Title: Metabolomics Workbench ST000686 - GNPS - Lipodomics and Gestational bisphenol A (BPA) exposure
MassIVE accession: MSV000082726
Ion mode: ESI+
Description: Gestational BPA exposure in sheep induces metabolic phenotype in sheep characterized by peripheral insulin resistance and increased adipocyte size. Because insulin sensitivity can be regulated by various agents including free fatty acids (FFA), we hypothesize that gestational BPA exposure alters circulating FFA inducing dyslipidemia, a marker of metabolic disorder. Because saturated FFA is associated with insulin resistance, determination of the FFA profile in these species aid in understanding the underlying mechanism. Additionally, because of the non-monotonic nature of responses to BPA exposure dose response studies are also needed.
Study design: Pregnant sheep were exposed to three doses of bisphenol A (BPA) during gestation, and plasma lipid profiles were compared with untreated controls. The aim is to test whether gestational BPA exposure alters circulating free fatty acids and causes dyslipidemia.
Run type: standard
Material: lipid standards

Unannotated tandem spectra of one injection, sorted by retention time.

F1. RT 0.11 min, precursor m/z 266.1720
107.9673   0.6, 115.0729   1.0, 121.0387   0.7, 122.0300   0.7, 146.0561   0.7, 149.0239   15.4, 150.0255   19.7, 165.0052   4.4, 165.0187   0.6, 165.0332   0.6
181.0144   0.8, 181.0573   0.8, 192.0728   1.4, 192.9586   3.1, 205.0873   0.9, 206.0886   0.6, 231.1194   0.9, 231.1570   0.7, 249.1815   0.9, 266.1718   100.0

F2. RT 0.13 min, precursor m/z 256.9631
57.0718   4.5, 58.0763   7.2, 60.0823   11.2, 61.0874   4.2, 89.0376   3.9, 98.9768   32.9, 112.9219   14.6, 116.9926   7.0, 130.9303   4.5, 152.9251   9.2
154.9328   16.4, 156.1021   3.7, 163.0736   3.3, 164.0764   5.9, 172.9422   15.1, 173.1273   26.1, 214.9520   13.6, 240.0994   3.5, 240.1290   6.3, 240.1497   10.9
256.9637   100.0

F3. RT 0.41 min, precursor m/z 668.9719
104.9917   4.6, 186.9943   39.0, 268.9972   84.5, 350.9996   11.4, 422.9626   11.5, 433.0026   39.7, 504.9757   3.9, 586.9675   19.3, 597.2607   1.9, 668.9703   100.0

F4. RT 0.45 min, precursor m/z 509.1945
104.9913   6.2, 128.9528   5.9, 251.0887   2.0, 262.9802   68.7, 268.9926   2.1, 344.8634   3.2, 344.9831   100.0, 426.9858   13.1, 436.1769   6.5, 437.1676   3.6
449.1644   3.6, 509.1929   77.4

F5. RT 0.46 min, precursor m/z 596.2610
409.1656   3.5, 524.2270   4.0, 596.2615   100.0

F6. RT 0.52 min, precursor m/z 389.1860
79.0565   1.7, 81.0335   1.3, 88.1126   6.5, 105.0695   62.7, 106.0731   34.5, 107.0761   10.2, 119.0470   1.6, 121.0541   1.6, 121.0648   4.5, 122.0671   3.0
123.0701   2.6, 129.0534   4.7, 147.0648   2.3, 148.0702   1.8, 191.1041   1.6, 220.9695   3.4, 263.0170   6.5, 267.1157   1.6, 269.1256   3.0, 281.0233   1.6
282.1028   1.9, 283.1081   3.6, 286.9562   1.7, 302.9702   2.2, 328.9463   1.5, 329.0743   1.5, 345.0186   3.3, 371.1694   1.9, 372.1065   2.8, 372.3205   3.3
389.1847   100.0

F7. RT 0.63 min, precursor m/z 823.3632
409.1607   29.5, 437.1914   100.0, 823.3630   24.0

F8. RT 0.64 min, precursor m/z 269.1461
69.0339   1.4, 69.0738   1.4, 155.1033   2.1, 173.1305   8.8, 194.9571   11.5, 251.1785   2.6, 251.1942   2.6, 252.1616   15.8, 269.1467   100.0

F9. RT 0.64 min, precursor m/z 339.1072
98.9798   4.6, 114.9593   2.0, 149.0583   12.6, 154.9346   1.7, 158.9952   1.7, 171.0255   2.4, 198.9711   1.9, 198.9900   1.3, 214.9564   3.0, 218.9546   0.7
219.0089   2.0, 236.9381   2.8, 251.1271   0.7, 256.9361   2.9, 256.9636   14.8, 274.9770   5.0, 278.9008   2.3, 296.9632   0.8, 339.1101   100.0

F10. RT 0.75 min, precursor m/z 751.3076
337.1021   23.3, 437.1921   100.0, 666.6992   6.3, 691.7723   6.4, 751.3010   15.6

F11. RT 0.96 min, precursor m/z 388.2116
88.1118   5.4, 101.0592   1.4, 105.0341   9.5, 105.0687   2.9, 111.0447   11.3, 129.0537   24.4, 147.0656   8.7, 163.0736   25.8, 328.0821   19.4, 328.2161   32.7
355.0656   12.1, 371.2288   31.3, 371.3156   43.7, 388.2118   100.0

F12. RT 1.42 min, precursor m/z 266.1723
57.0364   0.7, 57.0751   1.0, 59.0536   1.8, 85.1001   0.6, 88.1133   1.0, 94.0377   0.9, 121.0287   1.0, 122.0353   1.4, 128.9536   1.8, 149.0224   26.7
150.0257   28.6, 150.0491   1.2, 164.9508   1.0, 164.9630   0.8, 165.0016   5.6, 183.0138   3.8, 192.0690   1.3, 192.9595   1.8, 205.0848   1.8, 206.0860   1.4
231.1295   1.9, 231.1531   1.0, 249.1710   2.3, 266.1718   100.0

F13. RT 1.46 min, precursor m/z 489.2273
79.0563   0.8, 81.0336   1.1, 105.0698   36.4, 111.0448   2.1, 119.0487   8.5, 121.0666   1.0, 131.0845   0.9, 137.0546   1.9, 185.0936   0.8, 191.0714   0.8
203.1085   1.2, 229.1090   0.9, 247.0934   1.1, 249.1114   6.4, 253.1021   0.9, 255.1201   1.0, 263.0938   1.2, 265.1075   1.2, 293.1008   4.1, 309.1930   0.8
329.1587   1.4, 344.8976   1.1, 357.1422   2.5, 369.1700   10.5, 383.1468   3.8, 392.3478   4.1, 392.8454   0.9, 410.9060   0.9, 428.8722   1.4, 429.0977   0.9
429.2449   1.9, 454.2290   1.0, 471.2983   1.3, 471.3274   1.0, 472.3743   1.3, 489.2272   100.0

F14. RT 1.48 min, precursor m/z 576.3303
88.0772   1.1, 88.1125   50.0, 479.3947   1.2, 489.2182   2.5, 496.4208   1.5, 499.3323   1.0, 574.4753   1.2, 576.3300   100.0

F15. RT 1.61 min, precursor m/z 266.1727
101.0588   0.5, 107.9675   1.8, 112.0418   0.6, 121.0273   1.5, 122.0300   1.6, 123.0786   0.9, 128.9519   0.7, 129.0684   0.6, 149.0222   19.4, 150.0253   23.8
164.9527   2.5, 165.0034   4.4, 168.0341   1.0, 180.9743   0.5, 192.9615   0.9, 224.0962   3.1, 231.1227   0.6, 231.1611   1.5, 249.1868   2.5, 249.2032   1.4
266.1715   100.0

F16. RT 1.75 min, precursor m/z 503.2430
88.1123   1.4, 103.0516   1.0, 105.0693   20.4, 119.0486   6.7, 119.0849   35.3, 129.0550   1.1, 131.0860   1.4, 133.0637   5.8, 135.0786   1.1, 157.0994   1.2
173.0968   1.6, 180.9773   1.1, 221.1302   1.5, 249.1114   3.6, 256.9676   2.6, 262.9822   3.3, 263.0901   1.1, 293.0995   3.2, 307.1207   1.6, 323.2245   1.0
338.9666   6.4, 344.9812   1.5, 356.9732   1.9, 359.1719   1.0, 369.1690   1.8, 383.1508   3.1, 383.1850   7.1, 397.1635   4.1, 400.9948   1.3, 420.9669   7.2
420.9976   2.9, 442.8188   1.1, 443.2109   1.1, 443.2614   2.0, 486.3473   1.9, 503.2415   100.0

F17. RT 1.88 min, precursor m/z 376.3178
88.1125   2.5, 98.9754   2.0, 100.1104   0.6, 153.0907   0.5, 214.9525   1.4, 230.8982   1.2, 253.0009   0.7, 255.1553   0.7, 256.2325   0.7, 256.9084   0.7
256.9643   25.0, 270.2437   0.5, 274.9742   11.3, 292.9480   1.1, 292.9868   1.1, 298.8901   1.1, 315.9221   0.5, 315.9685   0.7, 316.1466   0.7, 316.9067   3.5
317.0223   2.7, 330.2579   0.7, 335.0316   0.8, 341.1995   0.9, 341.2706   1.5, 341.3003   0.9, 359.2116   0.8, 359.2597   1.4, 359.2820   1.2, 359.3151   1.0
376.3186   100.0

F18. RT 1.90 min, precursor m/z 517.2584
91.0548   1.1, 105.0698   6.0, 111.0433   1.1, 115.0525   1.9, 119.0477   2.2, 119.0847   46.2, 121.0603   1.3, 131.0076   1.8, 133.0645   7.5, 135.0838   1.0
143.0838   1.0, 217.1222   1.3, 221.1312   2.6, 243.0995   2.5, 249.1121   1.8, 263.1347   2.9, 293.1015   3.2, 307.1161   1.0, 327.2874   1.3, 328.2908   6.4
334.3018   2.6, 374.9383   5.3, 383.1823   4.7, 392.9510   5.7, 392.9902   1.7, 397.1335   1.7, 397.1646   4.2, 397.1899   4.6, 414.9046   1.2, 456.9424   17.1
457.2985   4.3, 457.8435   2.5, 458.2910   7.7, 517.2560   100.0

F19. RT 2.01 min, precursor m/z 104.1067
56.0511   1.2, 57.9826   0.8, 58.0674   29.6, 59.0758   3.0, 59.0834   1.3, 60.0832   37.4, 72.0794   1.4, 72.0866   1.4, 104.1086   100.0

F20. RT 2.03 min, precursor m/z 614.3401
104.1072   20.4, 105.1112   3.8, 451.2186   25.0, 473.2639   36.2, 532.3368   100.0, 554.3126   15.3, 614.3373   60.5

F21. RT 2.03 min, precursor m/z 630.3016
203.0076   8.4, 244.9512   1.9, 256.9477   1.5, 262.0809   10.3, 274.9637   2.6, 304.0269   3.2, 360.0513   3.5, 467.1806   4.4, 473.2612   7.8, 514.2579   3.2
527.2032   58.4, 532.3344   7.0, 545.2129   5.8, 548.2985   6.5, 570.2845   8.9, 630.3035   100.0

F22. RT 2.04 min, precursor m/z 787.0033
104.1073   3.0, 473.2623   24.1, 474.2683   3.0, 532.3353   100.0, 533.3392   13.5, 787.0079   12.4

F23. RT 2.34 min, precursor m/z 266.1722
88.1132   2.4, 98.9817   0.9, 115.0739   3.3, 121.0250   3.6, 122.0313   0.6, 149.0233   23.9, 150.0260   30.2, 164.9543   1.4, 165.0025   4.4, 181.0155   1.6
183.1551   1.2, 192.0712   2.8, 192.9570   2.4, 206.0855   0.8, 224.0958   0.8, 266.1721   100.0

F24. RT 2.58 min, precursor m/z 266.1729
88.1131   0.9, 107.9677   1.0, 121.0271   1.9, 133.0639   0.8, 143.1066   0.6, 149.0222   22.8, 150.0254   27.2, 164.9541   2.6, 165.0015   2.9, 182.9649   1.3
191.1427   1.3, 192.0746   0.7, 192.9626   1.7, 205.9769   1.0, 206.1156   0.7, 224.9747   1.4, 236.1029   1.1, 266.1715   100.0

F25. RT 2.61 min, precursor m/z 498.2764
59.0639   2.9, 88.1120   80.3, 216.9589   2.8, 344.9390   16.0, 362.9488   1.8, 372.9675   69.9, 385.0112   9.4, 390.9826   28.4, 418.8017   2.0, 419.8754   3.9
438.8166   2.0, 442.2275   4.0, 457.3212   4.1, 463.1100   4.1, 498.2739   100.0

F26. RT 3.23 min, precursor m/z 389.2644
57.0744   3.3, 129.0541   6.0, 130.0615   9.9, 134.0924   5.0, 137.0217   10.1, 263.0201   7.0, 302.9741   7.5, 315.2284   45.0, 329.0876   3.9, 345.0267   20.1
372.3137   76.3, 389.2624   100.0

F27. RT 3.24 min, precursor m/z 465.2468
180.9792   2.2, 213.0042   18.0, 301.1384   5.7, 375.2145   9.6, 383.2574   3.2, 391.2076   23.4, 405.2241   9.9, 409.2271   7.5, 423.2437   10.2, 430.2657   12.8
465.2473   100.0

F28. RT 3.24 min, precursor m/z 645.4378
301.1400   100.0, 367.2822   12.0, 541.2389   2.8, 645.4330   33.5

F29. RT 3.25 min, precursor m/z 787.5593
309.2088   18.5, 327.2182   8.4, 383.2462   10.0, 401.2562   7.9, 443.2659   100.0, 461.2803   2.7, 635.4883   12.7, 653.5016   11.4, 695.5114   13.2, 727.5364   33.6
787.5565   96.3

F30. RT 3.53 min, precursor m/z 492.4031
86.0968   4.0, 102.1278   100.0, 124.9976   4.0, 163.0163   2.7, 251.0454   12.8, 307.1080   16.2, 363.1693   39.6, 419.2328   26.7, 433.2722   9.2, 436.2286   3.4
475.1925   3.8, 475.2943   49.0, 492.4037   31.3
